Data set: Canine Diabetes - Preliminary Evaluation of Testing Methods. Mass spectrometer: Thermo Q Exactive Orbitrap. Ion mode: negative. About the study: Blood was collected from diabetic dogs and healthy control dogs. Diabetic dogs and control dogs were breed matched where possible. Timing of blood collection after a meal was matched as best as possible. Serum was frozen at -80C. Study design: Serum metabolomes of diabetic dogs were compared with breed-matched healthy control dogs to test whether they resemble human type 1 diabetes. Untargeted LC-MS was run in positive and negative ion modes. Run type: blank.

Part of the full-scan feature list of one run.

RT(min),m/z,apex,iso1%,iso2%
16.74,846.5628,3.8e4,-,-
16.74,112.9986,1.3e5,-,-
16.75,116.7949,7.4e4,-,-
16.75,101.9410,2.5e4,-,-
16.76,116.7980,5.7e4,-,-
16.76,144.0566,2.6e4,-,-
16.77,157.8717,3.0e4,-,-
16.77,151.0148,2.9e4,-,-
16.77,877.5806,4.2e4,-,-
16.77,794.5476,3.2e4,-,-
16.78,845.5655,4.2e4,-,-
16.78,175.8639,2.6e4,-,-
16.78,171.8313,7.3e4,-,-
16.78,316.7792,2.9e4,-,-
16.78,108.9356,2.8e4,-,-
16.79,813.5841,3.0e4,-,-
16.79,838.5992,9.2e4,54,-
16.79,144.8771,2.5e4,-,-
16.80,93.0203,4.7e4,-,-
16.80,144.0316,3.9e4,-,-
16.80,899.5812,3.6e4,-,-
16.80,119.9241,3.3e4,-,-
16.80,117.0287,3.1e4,-,-
16.80,194.9885,2.9e4,-,-
16.81,167.0365,3.9e4,-,-
16.81,197.9631,3.8e4,-,-
16.81,354.8286,3.2e4,-,-
16.81,137.0354,2.4e4,-,-
16.81,100.9047,3.5e4,-,-
16.81,876.5040,5.9e4,49,-
16.81,117.0622,4.8e4,-,-
16.81,101.9410,2.6e4,-,-
16.81,316.9479,2.5e4,-,-
16.81,242.8743,2.4e4,-,-
16.82,762.5081,9.1e4,51,-
16.82,775.5325,7.7e4,-,-
16.82,342.8548,3.7e4,-,-
16.82,117.0557,2.5e4,-,-
16.83,340.8591,4.5e4,-,-
16.83,538.1272,4.0e4,24,-
